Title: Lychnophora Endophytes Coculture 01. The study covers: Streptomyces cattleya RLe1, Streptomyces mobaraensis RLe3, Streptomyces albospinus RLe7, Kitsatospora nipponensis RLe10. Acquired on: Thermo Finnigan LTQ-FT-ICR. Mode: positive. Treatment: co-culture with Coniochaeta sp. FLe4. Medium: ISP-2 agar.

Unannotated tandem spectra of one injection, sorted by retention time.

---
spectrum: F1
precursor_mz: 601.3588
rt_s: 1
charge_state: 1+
x: [166.1315, 201.2547, 219.1535, 283.2668, 301.1468, 319.2657, 385.2439, 401.2767, 402.2726, 403.3773, 419.2498, 483.2711, 500.2549, 501.3057, 502.3244, 503.4846, 516.3185, 565.1363, 582.8354, 583.5905, 584.3879, 588.6852]
abundance: [3.8, 9.2, 2.2, 4.5, 6.4, 4.4, 13.3, 100.0, 18.3, 3.5, 14.8, 3.7, 18.5, 7.4, 1.4, 11.2, 1.5, 5.6, 3.4, 3.8, 2.4, 4.0]

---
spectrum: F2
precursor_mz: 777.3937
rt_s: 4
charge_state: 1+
x: [201.1364, 301.2186, 359.1839, 377.2271, 378.2805, 385.2100, 401.2865, 402.2887, 419.3676, 495.2818, 559.2797, 560.3101, 577.2979, 578.3227, 585.3682, 595.3088, 601.4011, 602.3878, 603.4160, 677.3690, 759.4286, 760.4435]
abundance: [10.1, 2.4, 6.0, 11.9, 2.5, 2.5, 85.4, 15.2, 6.2, 2.0, 6.0, 1.9, 38.9, 9.9, 2.8, 2.0, 100.0, 32.3, 7.2, 2.6, 8.4, 2.5]

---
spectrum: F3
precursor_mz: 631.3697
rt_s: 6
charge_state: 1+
x: [391.2699, 409.2865, 415.2301, 440.3735, 500.2983, 515.3282, 516.2961, 532.3141, 585.3571, 589.5572, 593.3417, 594.3794, 595.3391, 597.2454, 598.5520, 599.2562, 600.2343, 611.2867, 612.3378, 613.3347, 614.2816, 615.2804]
abundance: [15.7, 6.4, 6.6, 5.7, 8.4, 10.7, 9.1, 7.0, 4.4, 4.5, 9.5, 6.0, 6.1, 13.2, 15.4, 100.0, 4.6, 28.2, 26.9, 23.0, 13.1, 8.5]

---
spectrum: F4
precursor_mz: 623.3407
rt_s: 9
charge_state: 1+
x: [223.2590, 323.3023, 324.3311, 329.1412, 405.2235, 406.2736, 407.2337, 423.2533, 424.3235, 425.2565, 441.3363, 506.4240, 507.3856, 523.3194, 524.3552, 525.3647, 540.2389, 603.3667, 604.3147, 605.5919, 606.4075, 607.3474]
abundance: [4.6, 20.4, 4.5, 3.2, 4.6, 11.3, 3.2, 46.9, 13.0, 3.0, 6.8, 8.7, 2.9, 100.0, 27.5, 6.2, 9.0, 2.8, 3.7, 5.4, 54.2, 16.1]

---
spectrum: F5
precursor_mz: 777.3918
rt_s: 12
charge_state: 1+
x: [201.1701, 283.2356, 301.2263, 359.2162, 377.1760, 378.2143, 385.2608, 401.3045, 402.2747, 419.2688, 559.2877, 577.3171, 578.3386, 585.2201, 595.2679, 601.3965, 602.3507, 603.3960, 677.3617, 758.4546, 759.3951, 760.3961]
abundance: [8.9, 2.7, 3.1, 5.4, 10.8, 2.0, 3.3, 89.3, 15.7, 5.9, 6.4, 43.7, 10.9, 3.0, 2.4, 100.0, 31.2, 7.8, 3.3, 1.8, 8.5, 3.2]

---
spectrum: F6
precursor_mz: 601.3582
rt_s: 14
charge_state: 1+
x: [166.1863, 201.1147, 219.2336, 283.1412, 301.2167, 319.2581, 385.2581, 401.3000, 402.2827, 403.2428, 419.3008, 483.2654, 500.2262, 501.2582, 503.4233, 516.2826, 565.0974, 570.9873, 582.3640, 583.3400, 584.3206, 588.8007]
abundance: [4.2, 10.6, 2.5, 4.0, 5.9, 4.4, 15.1, 100.0, 19.0, 3.4, 14.0, 3.9, 18.6, 7.6, 11.6, 1.9, 7.6, 1.7, 1.8, 4.6, 2.3, 7.0]

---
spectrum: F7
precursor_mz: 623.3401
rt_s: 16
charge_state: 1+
x: [223.1501, 306.2459, 323.2460, 324.2473, 329.2077, 405.2938, 406.2855, 423.2835, 424.2916, 425.3432, 441.3231, 506.3748, 507.4240, 523.3277, 524.3500, 525.3533, 540.3038, 603.3795, 604.2924, 605.5663, 606.4203, 607.4163]
abundance: [3.4, 3.1, 20.7, 4.4, 4.0, 4.0, 11.6, 47.8, 10.3, 2.9, 6.2, 8.2, 2.9, 100.0, 28.9, 5.7, 9.1, 2.9, 2.9, 6.6, 56.7, 15.6]

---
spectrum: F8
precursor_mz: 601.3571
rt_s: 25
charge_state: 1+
x: [166.1002, 201.2155, 283.1364, 301.1808, 319.2863, 385.2617, 386.2863, 401.2685, 402.2716, 403.2939, 419.2563, 420.3052, 483.2534, 501.2353, 503.3985, 504.4168, 565.2897, 583.3259, 584.3286, 585.4059, 588.7479, 589.4208]
abundance: [2.4, 5.8, 3.8, 5.4, 4.3, 16.3, 4.2, 100.0, 21.8, 5.0, 17.2, 3.4, 2.5, 5.0, 16.2, 4.2, 5.7, 4.8, 4.0, 2.1, 2.5, 3.5]

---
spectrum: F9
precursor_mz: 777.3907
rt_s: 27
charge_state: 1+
x: [201.1165, 301.1560, 359.2123, 377.1635, 385.2647, 401.3109, 402.2949, 403.3635, 419.2240, 559.2493, 577.3322, 578.3373, 579.3944, 585.4381, 595.3793, 601.3885, 602.3561, 603.4171, 677.2944, 679.4070, 759.3853, 760.3973]
abundance: [9.3, 2.3, 4.7, 11.2, 3.2, 91.6, 17.4, 2.6, 7.3, 5.5, 43.0, 11.4, 2.6, 2.8, 2.8, 100.0, 30.4, 15.0, 4.1, 3.3, 9.2, 5.1]

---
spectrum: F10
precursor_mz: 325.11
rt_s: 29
x: [85.0777, 97.1008, 126.9745, 132.1687, 144.9890, 146.0007, 162.0805, 211.2260, 246.9660, 253.0987, 270.9792, 272.0866, 277.1663, 288.9367, 290.1262, 305.1008, 306.1565, 307.1889, 308.2454, 314.0091, 314.9776, 315.9484]
abundance: [18.3, 3.8, 25.4, 10.8, 100.0, 2.7, 1.9, 2.2, 2.2, 3.3, 72.8, 4.3, 1.8, 36.2, 3.4, 5.7, 26.1, 14.6, 19.7, 2.9, 4.3, 1.9]

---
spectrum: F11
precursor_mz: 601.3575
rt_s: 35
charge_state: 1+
x: [166.1860, 201.1487, 283.1690, 301.2125, 319.2724, 385.2896, 386.2839, 401.2674, 402.3034, 403.3101, 419.2642, 420.3706, 483.2774, 501.2611, 502.2764, 503.4063, 504.3784, 565.2114, 583.3444, 584.3539, 585.4034, 589.0042]
abundance: [3.1, 5.8, 2.5, 4.1, 3.9, 18.3, 3.2, 100.0, 19.4, 5.5, 15.1, 3.2, 3.3, 4.9, 1.9, 16.3, 3.9, 5.7, 5.8, 4.0, 2.7, 7.1]

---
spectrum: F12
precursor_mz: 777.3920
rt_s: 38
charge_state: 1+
x: [201.1217, 359.2043, 377.2000, 385.3915, 392.2135, 401.2949, 402.2676, 403.3411, 419.3407, 437.2569, 559.2747, 577.3434, 578.3744, 579.3583, 585.4269, 601.4049, 602.3943, 603.4310, 677.3663, 679.4520, 759.3853, 760.4630]
abundance: [8.9, 6.0, 12.0, 2.8, 2.8, 91.5, 19.3, 2.7, 6.6, 2.6, 6.2, 45.7, 10.7, 2.2, 3.4, 100.0, 29.6, 13.6, 4.1, 2.6, 10.7, 4.5]

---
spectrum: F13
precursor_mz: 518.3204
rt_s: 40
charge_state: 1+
x: [200.1084, 201.1421, 298.7579, 300.1428, 301.2759, 318.2462, 319.2840, 320.2816, 328.1332, 334.3176, 385.2994, 400.1882, 401.2543, 402.3409, 484.3475, 485.3880, 486.4446, 498.3135, 499.3823, 500.3891, 502.2929, 503.0248]
abundance: [45.0, 16.9, 12.1, 4.3, 6.2, 45.8, 72.6, 10.3, 9.8, 3.1, 4.4, 41.8, 23.1, 2.7, 100.0, 23.6, 5.6, 3.8, 5.4, 7.0, 18.8, 8.3]

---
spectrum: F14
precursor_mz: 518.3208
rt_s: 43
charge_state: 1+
x: [200.1081, 201.0892, 298.7479, 300.1867, 301.1938, 318.2496, 319.2715, 320.3389, 328.1545, 385.2912, 400.2091, 401.2889, 402.2595, 484.3143, 485.3300, 486.3348, 498.3020, 499.3096, 500.3470, 501.4396, 502.2770, 503.0531]
abundance: [49.3, 19.2, 11.2, 4.6, 5.2, 51.8, 70.8, 10.9, 11.2, 4.4, 46.6, 24.8, 3.6, 100.0, 28.6, 5.5, 5.5, 5.8, 7.0, 5.9, 21.4, 5.8]

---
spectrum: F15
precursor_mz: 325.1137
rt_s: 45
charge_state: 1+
x: [84.9893, 97.0128, 127.0770, 132.0431, 144.9763, 146.0810, 211.2413, 241.0326, 246.9124, 252.8882, 271.0077, 272.0165, 277.1912, 288.8986, 290.1677, 305.2076, 306.1988, 307.1668, 308.2527, 313.9521, 314.9337, 315.9116]
abundance: [21.1, 3.5, 26.4, 11.7, 100.0, 3.7, 2.0, 1.8, 3.0, 4.5, 72.8, 4.6, 1.8, 37.1, 2.9, 5.4, 22.8, 13.8, 20.0, 3.7, 3.4, 1.9]

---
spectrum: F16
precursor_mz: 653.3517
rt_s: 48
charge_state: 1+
x: [323.1985, 340.2095, 423.2874, 440.2684, 521.2815, 522.3174, 523.3189, 524.3447, 537.3459, 538.3167, 540.3339, 541.3491, 554.2457, 619.3951, 621.3767, 622.3755, 623.3637, 633.1534, 634.2603, 635.3403, 636.4379, 637.3464]
abundance: [2.9, 2.4, 3.8, 2.8, 7.9, 4.1, 11.2, 3.2, 2.7, 3.9, 10.0, 2.6, 2.1, 3.5, 100.0, 35.0, 4.6, 2.4, 3.3, 3.3, 5.2, 4.9]

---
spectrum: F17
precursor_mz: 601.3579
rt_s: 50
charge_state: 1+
x: [166.0783, 201.1860, 283.1674, 301.1641, 319.2414, 385.3126, 401.2811, 402.2592, 403.2699, 419.2912, 420.3042, 483.2607, 501.2830, 503.4155, 504.4118, 565.0669, 571.0703, 582.4320, 583.3818, 584.3444, 588.3864, 588.9888]
abundance: [3.9, 7.5, 3.7, 5.8, 4.4, 17.5, 100.0, 20.2, 4.7, 16.8, 2.9, 3.5, 9.4, 14.5, 2.8, 12.6, 2.7, 2.8, 4.9, 4.3, 5.3, 9.4]

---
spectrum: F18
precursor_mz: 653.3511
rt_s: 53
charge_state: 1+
x: [323.2047, 340.2268, 423.2853, 438.2947, 440.3275, 521.2360, 522.2963, 523.3107, 524.2939, 537.2006, 538.3188, 540.3500, 554.3366, 619.3566, 621.3834, 622.3782, 623.3772, 633.3195, 634.3182, 635.3911, 636.4354, 637.3506]
abundance: [2.5, 2.6, 3.3, 2.6, 3.1, 8.2, 4.0, 11.2, 3.2, 3.2, 3.7, 10.0, 3.1, 3.2, 100.0, 34.9, 3.5, 2.8, 3.2, 3.7, 5.6, 4.8]

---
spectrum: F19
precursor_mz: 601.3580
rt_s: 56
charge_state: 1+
x: [166.1770, 201.1326, 283.2080, 301.1962, 319.2207, 385.3048, 401.3036, 402.2550, 403.2708, 419.2495, 420.2522, 483.2388, 501.2771, 503.4255, 504.4623, 565.1178, 582.5494, 583.4112, 584.3350, 585.3416, 588.4000, 589.0261]
abundance: [3.6, 7.7, 3.7, 5.2, 4.6, 16.6, 100.0, 19.7, 4.5, 18.9, 2.8, 4.0, 9.2, 14.0, 2.7, 13.0, 2.4, 5.3, 2.7, 2.3, 5.6, 11.6]

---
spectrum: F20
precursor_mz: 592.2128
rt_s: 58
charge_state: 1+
x: [137.0399, 162.0685, 163.1642, 354.3647, 355.2947, 420.3427, 430.1955, 431.1509, 438.1916, 456.1850, 457.2118, 490.4025, 491.4347, 554.4515, 557.3121, 558.4062, 571.6790, 572.3807, 573.3147, 574.2273, 575.3286, 576.4320]
abundance: [9.0, 23.0, 1.8, 1.7, 1.9, 1.9, 8.3, 4.0, 3.3, 100.0, 16.9, 1.6, 1.4, 1.6, 4.9, 1.8, 1.7, 4.7, 8.1, 7.3, 4.2, 1.8]

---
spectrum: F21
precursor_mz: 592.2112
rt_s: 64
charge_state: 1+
x: [137.0354, 162.1351, 163.1701, 354.2423, 406.3945, 410.2915, 419.3505, 420.2702, 430.1820, 431.1653, 438.2123, 456.1509, 457.2050, 490.5204, 491.4051, 554.3890, 557.3485, 558.3326, 572.2570, 573.2422, 574.1959, 575.3171]
abundance: [9.3, 22.5, 1.6, 1.4, 1.3, 1.4, 1.3, 2.6, 8.9, 3.4, 2.8, 100.0, 16.2, 2.1, 1.2, 1.7, 4.5, 1.8, 4.6, 8.2, 6.6, 5.0]

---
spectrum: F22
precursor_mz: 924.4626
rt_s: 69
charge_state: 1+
x: [601.4626, 689.3393, 707.2290, 725.3831, 819.4935, 820.4603, 862.5037, 863.5311, 864.6074, 888.5231, 889.4900, 890.4597, 903.8948, 904.5653, 906.4467, 907.4851, 908.5066]
abundance: [1.5, 1.3, 1.4, 1.6, 1.7, 1.0, 4.3, 2.5, 1.2, 5.5, 3.3, 1.8, 2.1, 4.3, 100.0, 44.0, 12.9]

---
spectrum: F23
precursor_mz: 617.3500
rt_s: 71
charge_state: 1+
x: [200.0693, 201.1861, 400.2290, 401.2798, 417.3027, 418.3250, 419.2711, 500.2290, 501.2640, 516.2780, 518.3052, 519.3564, 571.2919, 572.3541, 579.3573, 580.3740, 581.3983, 584.2968, 597.3342, 598.3057, 599.3448, 600.3248]
abundance: [41.8, 10.7, 72.4, 40.1, 14.0, 95.1, 100.0, 43.1, 16.3, 9.3, 9.6, 8.6, 10.0, 9.7, 47.2, 14.4, 18.2, 24.1, 20.2, 15.7, 60.7, 34.2]

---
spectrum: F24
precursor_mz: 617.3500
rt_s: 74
x: [200.0936, 201.2035, 400.1729, 401.2711, 417.3108, 418.3140, 419.2698, 500.2866, 501.2966, 516.4666, 519.4491, 571.3300, 572.3673, 579.3596, 580.3965, 581.4077, 584.2582, 585.2787, 597.2994, 598.4161, 599.3412, 600.3307]
abundance: [45.2, 9.0, 79.9, 44.2, 11.9, 92.5, 100.0, 36.9, 19.3, 9.4, 16.7, 11.5, 10.6, 42.3, 15.9, 17.7, 29.4, 10.0, 19.0, 17.6, 62.7, 29.1]

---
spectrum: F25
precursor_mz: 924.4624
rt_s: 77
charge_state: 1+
x: [601.3435, 689.3593, 725.3662, 780.3728, 819.4197, 820.4700, 862.4828, 863.5349, 864.5760, 888.4982, 889.4777, 890.5085, 903.5153, 904.5253, 906.4834, 907.5095, 908.4830]
abundance: [1.2, 1.2, 1.7, 1.2, 2.1, 1.1, 3.8, 2.6, 1.0, 4.9, 3.4, 1.4, 1.1, 5.3, 100.0, 40.3, 11.1]

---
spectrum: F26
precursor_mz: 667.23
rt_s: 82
x: [325.1905, 408.1556, 409.2090, 426.1309, 429.2160, 486.8449, 601.0060, 613.0976, 618.9698, 628.0092, 629.2637, 630.1608, 633.2965, 635.3711, 636.3560, 637.3911, 640.7615, 647.1040, 648.3073, 649.2970, 650.2211, 652.9994]
abundance: [5.2, 8.6, 4.2, 5.4, 5.2, 12.4, 7.9, 31.5, 100.0, 10.1, 8.0, 2.7, 2.8, 15.8, 4.9, 3.1, 3.7, 20.1, 15.2, 8.4, 6.9, 66.7]

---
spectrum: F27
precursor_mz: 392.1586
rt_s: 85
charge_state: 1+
x: [113.0214, 137.1095, 144.0316, 149.1056, 162.1663, 166.9136, 182.1352, 200.2130, 215.1605, 260.8466, 278.9926, 302.2480, 328.3569, 329.1807, 330.2217, 344.0447, 356.1716, 357.2479, 372.2094, 374.1338, 375.2007, 376.1277]
abundance: [5.1, 2.6, 4.4, 8.4, 14.9, 1.7, 3.1, 1.8, 1.6, 5.3, 5.1, 1.4, 1.4, 9.8, 1.4, 1.8, 2.1, 2.3, 1.7, 100.0, 17.6, 2.0]

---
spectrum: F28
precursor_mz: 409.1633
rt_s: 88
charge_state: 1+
x: [199.9356, 229.1880, 289.1781, 290.1883, 319.3499, 320.3287, 321.3346, 322.2497, 338.3465, 349.2663, 350.3234, 358.2912, 361.3600, 367.4464, 375.2892, 376.3575, 389.1822, 390.1602, 391.2191, 392.2284, 393.3000, 398.4689]
abundance: [2.0, 2.3, 13.6, 6.7, 2.4, 100.0, 7.5, 1.7, 7.8, 1.7, 3.1, 4.6, 2.0, 5.9, 2.0, 5.3, 13.5, 6.2, 9.3, 8.9, 34.3, 2.7]

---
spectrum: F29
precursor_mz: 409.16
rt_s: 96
x: [200.1328, 229.0946, 289.1496, 290.1170, 311.6889, 320.3340, 322.3625, 338.3490, 349.4089, 350.3448, 351.1486, 358.2750, 361.4037, 367.3525, 375.2235, 376.4162, 389.2928, 390.3044, 391.3320, 392.4315, 393.3638, 398.1492]
abundance: [1.8, 1.5, 14.7, 5.5, 1.6, 100.0, 2.5, 7.0, 2.0, 2.1, 1.6, 3.6, 1.8, 4.5, 3.4, 4.9, 13.0, 9.0, 7.1, 11.2, 34.4, 3.3]

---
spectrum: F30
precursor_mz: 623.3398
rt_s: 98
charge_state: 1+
x: [223.1437, 306.2310, 323.2277, 324.2531, 329.2244, 405.3262, 406.2631, 407.2509, 423.2821, 424.3079, 425.2607, 441.3400, 506.3594, 523.3015, 524.3074, 525.3301, 541.3519, 604.3853, 605.5215, 606.3869, 607.3687, 608.4194]
abundance: [5.6, 4.2, 23.5, 4.4, 5.2, 5.5, 13.7, 4.2, 60.6, 14.8, 4.2, 5.3, 9.8, 100.0, 38.8, 9.7, 3.3, 3.8, 7.9, 76.3, 25.8, 5.8]

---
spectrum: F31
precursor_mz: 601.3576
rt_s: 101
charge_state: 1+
x: [166.1984, 183.1470, 201.2071, 283.1447, 301.2992, 319.2635, 365.1362, 383.2784, 401.2784, 402.3516, 419.3680, 483.4211, 500.2482, 501.2549, 516.3142, 518.3730, 565.0714, 570.9760, 580.0820, 582.6052, 583.4180, 588.9037]
abundance: [4.0, 1.1, 12.5, 4.9, 5.2, 3.9, 1.4, 1.5, 100.0, 9.8, 2.1, 3.1, 20.2, 7.2, 1.4, 1.5, 15.3, 3.2, 2.9, 5.0, 6.3, 14.4]

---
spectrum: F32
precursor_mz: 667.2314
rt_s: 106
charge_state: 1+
x: [325.1227, 408.1908, 409.2360, 426.1196, 429.0011, 486.8088, 600.8981, 613.0646, 619.0244, 628.0187, 629.2647, 630.2067, 631.2841, 635.2162, 636.3641, 637.3365, 640.9912, 647.1461, 648.3375, 649.2899, 650.2906, 652.9977]
abundance: [4.2, 7.6, 3.1, 6.1, 5.3, 11.4, 7.2, 29.2, 100.0, 10.6, 7.3, 2.5, 2.5, 17.0, 6.3, 2.7, 2.9, 20.6, 15.8, 8.4, 7.5, 61.9]

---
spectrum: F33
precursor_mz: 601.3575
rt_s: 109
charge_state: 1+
x: [166.1307, 201.1069, 283.1436, 301.2342, 319.3698, 365.1722, 383.3076, 401.2765, 402.2642, 419.2843, 483.3186, 500.2726, 501.2933, 502.3531, 516.2892, 518.2787, 565.0072, 570.8754, 580.1063, 582.5203, 583.3646, 588.7612]
abundance: [4.0, 12.9, 5.6, 5.1, 3.9, 1.9, 2.2, 100.0, 10.6, 2.4, 3.8, 24.6, 6.7, 1.2, 2.4, 1.1, 15.8, 3.2, 2.9, 4.0, 5.3, 15.0]

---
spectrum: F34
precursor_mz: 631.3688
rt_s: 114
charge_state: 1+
x: [200.0672, 284.2720, 391.1992, 400.1950, 401.3477, 409.2876, 415.2204, 419.1590, 433.4730, 434.4055, 484.3652, 500.2433, 515.2868, 516.2843, 518.3257, 599.2178, 600.3044, 601.3941, 612.2688, 613.2859, 614.2843, 615.3311]
abundance: [3.6, 3.0, 5.6, 6.9, 4.1, 2.8, 4.2, 4.1, 2.6, 13.5, 4.6, 7.9, 3.3, 2.2, 4.8, 100.0, 27.5, 5.5, 4.3, 5.1, 4.0, 8.0]

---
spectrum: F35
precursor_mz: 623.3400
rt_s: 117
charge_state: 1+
x: [223.1996, 306.2216, 323.2161, 324.2469, 329.3008, 405.2681, 406.2742, 407.2863, 423.2603, 424.3018, 425.2760, 441.3099, 506.3654, 507.3614, 523.3307, 524.3405, 525.3570, 604.2605, 605.4646, 606.3996, 607.3651, 608.3296]
abundance: [5.1, 4.0, 25.9, 6.2, 4.7, 5.6, 13.5, 3.7, 57.7, 13.5, 4.0, 5.9, 9.8, 4.6, 100.0, 33.4, 8.4, 4.7, 6.6, 76.9, 26.7, 6.3]

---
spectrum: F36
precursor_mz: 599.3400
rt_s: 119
x: [166.1962, 201.1189, 283.2542, 301.2527, 319.2957, 365.1030, 383.3109, 401.2514, 419.2736, 483.2183, 500.2670, 501.3198, 516.2423, 558.9423, 565.0328, 570.9714, 579.3075, 580.2311, 582.4200, 583.1466, 588.5439, 589.3000]
abundance: [3.0, 12.9, 6.0, 3.8, 4.2, 1.9, 1.5, 100.0, 1.8, 3.7, 32.9, 8.3, 2.8, 2.5, 18.1, 4.4, 2.8, 3.3, 4.3, 7.5, 9.8, 1.7]

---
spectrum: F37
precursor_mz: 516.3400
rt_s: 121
x: [154.1348, 182.1846, 200.1017, 201.1798, 219.1822, 301.2502, 318.1905, 319.2745, 333.2044, 334.2300, 385.3510, 400.1737, 401.3106, 402.2416, 409.1648, 484.2808, 485.3023, 496.2202, 497.2834, 498.3415, 499.3696, 500.2871]
abundance: [2.2, 2.4, 44.9, 10.8, 2.2, 4.8, 32.9, 56.5, 5.5, 3.4, 3.5, 27.5, 14.3, 1.8, 2.8, 100.0, 27.5, 5.6, 6.7, 5.8, 3.6, 3.5]

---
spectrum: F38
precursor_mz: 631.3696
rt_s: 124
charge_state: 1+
x: [200.2062, 284.2579, 391.2022, 400.2138, 401.3753, 409.2211, 415.3289, 419.4055, 434.3203, 484.2585, 500.2335, 501.2502, 515.2744, 518.3267, 594.6119, 599.2195, 600.3259, 601.4028, 612.1328, 613.2229, 614.3011, 615.2631]
abundance: [3.2, 3.1, 3.5, 5.7, 4.0, 2.7, 3.4, 3.4, 14.2, 4.5, 7.1, 2.7, 2.9, 5.5, 2.9, 100.0, 29.6, 4.5, 4.9, 5.9, 4.2, 6.9]

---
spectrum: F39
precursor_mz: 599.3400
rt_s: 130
x: [166.1850, 201.1254, 283.1313, 301.1982, 319.3588, 365.1522, 383.3483, 401.2819, 419.3145, 483.2635, 500.2627, 501.2626, 516.2620, 564.9923, 570.8776, 571.5267, 579.4825, 580.3258, 581.3405, 582.6853, 583.4687, 588.6257]
abundance: [3.5, 13.9, 5.8, 5.1, 3.4, 1.9, 1.9, 100.0, 2.2, 3.7, 30.7, 7.7, 3.0, 16.4, 3.1, 1.2, 2.9, 3.0, 1.2, 5.4, 4.2, 9.3]

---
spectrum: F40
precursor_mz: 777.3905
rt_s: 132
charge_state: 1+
x: [201.1874, 359.2333, 377.2064, 392.2701, 401.2922, 402.2642, 403.2960, 419.2894, 437.2170, 559.3036, 577.2980, 578.3101, 585.3925, 595.3685, 601.4508, 602.4081, 603.4219, 604.4322, 677.2845, 679.4249, 759.3440, 760.3333]
abundance: [7.1, 4.3, 9.6, 4.2, 82.3, 15.4, 2.5, 6.6, 3.8, 6.1, 44.9, 11.1, 2.5, 3.1, 100.0, 29.4, 15.2, 3.9, 3.7, 2.4, 10.3, 4.2]

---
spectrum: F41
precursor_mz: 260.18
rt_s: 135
x: [84.0338, 102.1297, 119.1073, 146.1586, 147.0911, 148.1595, 149.1704, 162.1435, 171.0727, 175.1930, 185.0362, 186.1682, 201.1329, 202.1794, 203.2442, 219.0856, 225.1793, 227.2504, 240.2300, 241.1521, 243.1706, 244.1707]
abundance: [5.5, 1.2, 2.8, 1.0, 2.8, 2.9, 3.4, 2.1, 1.7, 1.6, 33.6, 3.2, 100.0, 11.0, 2.5, 1.3, 1.9, 1.0, 1.9, 4.2, 9.3, 2.6]

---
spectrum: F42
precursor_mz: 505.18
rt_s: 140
x: [304.2513, 305.2456, 319.2865, 320.2834, 358.1915, 372.1139, 383.1597, 385.3183, 386.2730, 387.2068, 403.2841, 404.2887, 408.3711, 413.0360, 415.1060, 454.4035, 471.2957, 485.3307, 486.2978, 487.1807, 488.1498, 489.2473]
abundance: [15.6, 10.0, 22.4, 26.0, 15.8, 12.9, 8.5, 17.5, 18.1, 9.3, 16.7, 8.8, 74.5, 11.5, 8.7, 11.2, 12.5, 100.0, 62.1, 37.7, 37.5, 14.5]

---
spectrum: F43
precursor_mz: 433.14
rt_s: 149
x: [111.0881, 115.0711, 129.0319, 139.0534, 149.1523, 156.9866, 187.0868, 204.9994, 223.0043, 234.2390, 270.2029, 319.2216, 353.1303, 371.0308, 373.3706, 401.4091, 413.1121, 414.1539, 415.1937, 416.1583, 417.0096, 422.1436]
abundance: [14.6, 10.0, 62.7, 12.8, 17.6, 85.7, 14.7, 100.0, 83.6, 25.0, 31.2, 16.8, 13.5, 10.0, 15.1, 13.4, 36.1, 28.5, 99.3, 39.1, 18.3, 10.8]

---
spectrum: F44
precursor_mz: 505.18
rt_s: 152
x: [304.3336, 305.2523, 312.2703, 319.2673, 320.3254, 325.0916, 358.1920, 372.2065, 383.0623, 385.2659, 386.2299, 387.1542, 403.3198, 408.3487, 454.3495, 470.2081, 471.3131, 485.2467, 486.3242, 487.4668, 488.2278, 489.1082]
abundance: [13.3, 10.7, 14.6, 26.2, 29.6, 11.3, 17.1, 10.2, 13.8, 18.9, 21.0, 12.8, 13.9, 68.8, 13.9, 10.5, 12.3, 100.0, 86.1, 38.2, 43.8, 16.1]

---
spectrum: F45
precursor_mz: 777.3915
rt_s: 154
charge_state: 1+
x: [201.1518, 359.2450, 377.1906, 392.1788, 401.2798, 402.2764, 403.2950, 419.2672, 437.2639, 559.3091, 577.2958, 578.3061, 585.3639, 595.2627, 601.3917, 602.3604, 603.3722, 604.4110, 677.4017, 679.4856, 759.3420, 760.3394]
abundance: [6.6, 4.3, 8.4, 3.5, 85.2, 17.1, 3.1, 6.7, 4.3, 7.1, 43.0, 12.8, 2.6, 2.5, 100.0, 28.4, 16.5, 3.5, 2.9, 2.9, 11.0, 5.2]

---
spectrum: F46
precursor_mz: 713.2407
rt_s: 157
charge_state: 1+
x: [319.2955, 485.2009, 503.2321, 504.3120, 510.3900, 521.2182, 522.2009, 523.2290, 573.4838, 574.3315, 575.3157, 593.2233, 623.3275, 624.2839, 673.5630, 675.4020, 692.4832, 693.4075, 694.4996, 695.3435, 696.2777, 697.2341]
abundance: [3.8, 4.9, 18.6, 3.9, 3.0, 100.0, 20.9, 4.3, 2.7, 2.7, 3.3, 9.0, 10.3, 2.5, 2.8, 4.9, 28.7, 36.7, 18.2, 23.1, 10.3, 2.9]

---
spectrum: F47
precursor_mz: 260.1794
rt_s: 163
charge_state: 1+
x: [84.1154, 102.1381, 119.1565, 146.0879, 147.1607, 148.1076, 149.1865, 162.0996, 171.1181, 185.0477, 186.1452, 200.1016, 201.1194, 202.1307, 203.1741, 219.2323, 225.1532, 226.1567, 241.2114, 243.1993, 244.1742]
abundance: [5.3, 1.4, 2.1, 1.2, 3.1, 2.9, 3.6, 1.4, 2.2, 30.7, 3.6, 1.3, 100.0, 10.7, 2.9, 1.5, 2.0, 1.0, 3.3, 7.1, 2.4]

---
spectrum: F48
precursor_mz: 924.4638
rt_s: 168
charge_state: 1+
x: [601.4348, 725.2531, 780.5107, 862.5789, 863.5773, 888.4221, 889.5055, 890.4769, 904.5330, 906.5040, 907.4921, 908.4779, 909.5573]
abundance: [1.3, 1.6, 1.1, 2.7, 1.6, 4.0, 2.4, 1.4, 4.2, 100.0, 39.1, 13.5, 2.8]

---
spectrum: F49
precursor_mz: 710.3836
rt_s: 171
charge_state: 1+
x: [319.3151, 365.1486, 366.1857, 572.3038, 574.2814, 600.4158, 601.0177, 626.8412, 636.4672, 637.1044, 656.0001, 661.9288, 672.3990, 673.3915, 674.4274, 689.8307, 690.5753, 691.4701, 692.3965, 693.4264, 694.4218, 696.1239]
abundance: [12.3, 17.2, 16.1, 8.7, 13.2, 6.7, 7.5, 8.9, 8.1, 16.8, 25.8, 67.6, 6.9, 13.7, 11.5, 10.1, 19.9, 14.7, 100.0, 33.1, 7.0, 25.5]

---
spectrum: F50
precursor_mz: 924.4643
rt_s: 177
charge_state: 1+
x: [601.4862, 689.2673, 707.3578, 725.3394, 780.4535, 819.3903, 844.3313, 862.5789, 863.6333, 880.4845, 888.4170, 889.4889, 890.4418, 904.5042, 906.4374, 907.4484, 908.4873, 909.4558]
abundance: [1.4, 1.0, 1.2, 1.4, 1.2, 1.3, 1.1, 2.6, 2.1, 1.0, 4.7, 3.0, 1.8, 5.0, 100.0, 45.5, 15.1, 3.3]

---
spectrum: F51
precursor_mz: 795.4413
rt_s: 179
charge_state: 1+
x: [385.2460, 401.2712, 409.2081, 419.2556, 577.3538, 593.3550, 594.5627, 595.3527, 603.4171, 611.3350, 612.3620, 619.4117, 657.3755, 693.2904, 695.4032, 759.3744, 760.4316, 761.4952, 775.4750, 776.5248, 777.4714, 778.4427]
abundance: [28.7, 7.4, 17.9, 10.1, 6.5, 8.8, 5.2, 20.6, 7.8, 24.1, 5.5, 7.6, 6.9, 5.8, 10.6, 9.8, 5.9, 5.5, 14.7, 18.8, 100.0, 41.7]

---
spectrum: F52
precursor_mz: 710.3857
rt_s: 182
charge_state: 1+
x: [319.3398, 365.1583, 366.1465, 374.2081, 510.3773, 518.3137, 572.3835, 574.3625, 600.7825, 626.9641, 636.8381, 656.0432, 661.9388, 672.4530, 673.4625, 674.4436, 690.1663, 691.1635, 692.3737, 693.3817, 694.3402, 695.8568]
abundance: [12.9, 18.2, 17.2, 7.8, 6.9, 7.1, 7.8, 11.4, 13.1, 6.1, 31.4, 23.7, 71.9, 6.3, 13.3, 11.9, 24.9, 21.3, 100.0, 30.6, 9.6, 25.3]

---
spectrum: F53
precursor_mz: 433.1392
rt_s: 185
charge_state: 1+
x: [111.1094, 114.9684, 129.0290, 149.1326, 157.0180, 187.0358, 205.0057, 223.0020, 234.1283, 260.3060, 270.1808, 319.2451, 344.2140, 353.2529, 371.0585, 373.4146, 401.2953, 413.2230, 414.4511, 415.3132, 416.1895, 417.4787]
abundance: [18.4, 13.7, 58.5, 12.5, 81.3, 14.7, 100.0, 85.4, 22.9, 14.1, 30.1, 16.3, 11.2, 17.5, 10.7, 14.2, 15.6, 39.3, 39.6, 90.0, 39.0, 10.4]

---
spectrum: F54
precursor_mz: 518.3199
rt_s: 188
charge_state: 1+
x: [154.1560, 182.1953, 200.0718, 201.1158, 219.2576, 301.2059, 318.1843, 319.2773, 333.1605, 334.2534, 385.3007, 400.1991, 401.2963, 402.3134, 409.1194, 484.3222, 485.3456, 496.3137, 497.2776, 498.2881, 499.2937, 500.3639]
abundance: [1.9, 2.1, 42.7, 11.6, 2.4, 6.0, 30.0, 50.8, 4.5, 3.2, 4.1, 26.0, 12.7, 1.9, 3.0, 100.0, 24.9, 5.0, 4.4, 5.4, 3.4, 3.6]

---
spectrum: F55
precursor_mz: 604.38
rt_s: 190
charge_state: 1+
x: [201.1140, 219.1989, 301.3032, 303.3572, 320.2786, 385.2588, 386.2701, 401.2858, 402.2778, 403.3076, 404.3090, 409.1833, 419.2441, 420.2750, 484.2875, 501.2669, 502.3179, 503.4015, 504.4312, 584.2939, 585.3562, 586.3266]
abundance: [7.2, 5.8, 6.5, 8.8, 4.1, 87.3, 18.5, 55.5, 100.0, 25.0, 4.3, 4.2, 69.6, 18.5, 4.1, 9.3, 5.6, 91.2, 22.0, 15.1, 14.8, 8.0]

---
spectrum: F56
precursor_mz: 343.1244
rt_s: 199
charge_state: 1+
x: [102.0398, 103.0216, 129.0933, 157.1450, 162.0453, 163.1263, 205.0178, 222.0177, 223.0178, 227.1380, 285.2598, 295.2056, 312.9030, 314.7766, 323.1625, 324.2200, 325.1430, 326.1802, 327.2546, 328.3116, 332.1024, 332.8810]
abundance: [100.0, 4.7, 4.8, 7.2, 42.6, 25.6, 23.9, 5.2, 40.7, 5.0, 5.1, 4.9, 8.6, 4.6, 46.9, 79.1, 48.2, 68.8, 46.3, 7.7, 15.5, 7.4]

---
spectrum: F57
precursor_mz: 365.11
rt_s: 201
x: [98.9705, 149.1338, 185.0742, 203.1213, 204.1340, 246.1502, 246.8705, 247.9378, 251.0527, 265.1021, 275.1549, 305.0964, 306.1199, 335.2029, 345.2029, 346.1646, 347.1724, 348.2372, 349.2560, 354.0755, 354.8799, 355.8314]
abundance: [21.7, 7.0, 4.3, 100.0, 8.2, 6.1, 48.5, 9.2, 3.7, 7.9, 3.4, 96.4, 10.6, 8.5, 27.7, 15.8, 60.0, 13.9, 7.0, 6.1, 5.0, 3.3]

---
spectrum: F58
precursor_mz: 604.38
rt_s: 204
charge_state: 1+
x: [201.1671, 219.1680, 301.1122, 303.2650, 385.2788, 386.3016, 401.2627, 402.2812, 403.2733, 404.3471, 419.2547, 420.2723, 484.2690, 501.3796, 502.3602, 503.4251, 504.4787, 505.4092, 584.2671, 585.3174, 586.3170, 587.3181]
abundance: [7.5, 5.5, 7.1, 7.3, 83.3, 18.3, 58.3, 100.0, 24.1, 4.2, 68.3, 15.6, 4.3, 7.3, 4.5, 87.8, 21.5, 5.5, 16.0, 14.4, 7.6, 4.3]

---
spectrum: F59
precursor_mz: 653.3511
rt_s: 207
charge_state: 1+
x: [423.3002, 438.2876, 440.3055, 521.3055, 522.3013, 523.3315, 524.3185, 537.2992, 538.3980, 540.3722, 541.3701, 554.2446, 556.3312, 620.4355, 621.3644, 622.3542, 623.3846, 634.2330, 635.3979, 636.5626, 637.3870, 638.4418]
abundance: [3.0, 2.9, 2.5, 5.4, 3.3, 8.8, 2.9, 2.3, 4.5, 11.5, 2.3, 2.5, 2.4, 2.3, 100.0, 37.0, 8.2, 3.6, 3.1, 5.3, 7.7, 2.3]

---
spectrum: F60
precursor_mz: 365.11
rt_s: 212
x: [98.9305, 149.1477, 185.1581, 203.0513, 204.1228, 205.0701, 246.8609, 248.0652, 251.0953, 265.0459, 305.1034, 306.2055, 307.1848, 319.2074, 335.2958, 345.1239, 346.1458, 347.1611, 348.1840, 349.1751, 352.3143, 354.2600]
abundance: [15.4, 7.0, 2.8, 100.0, 6.5, 2.8, 44.2, 6.1, 4.1, 6.6, 94.7, 9.2, 3.2, 2.6, 4.4, 22.9, 16.0, 63.8, 11.5, 6.8, 3.6, 6.7]
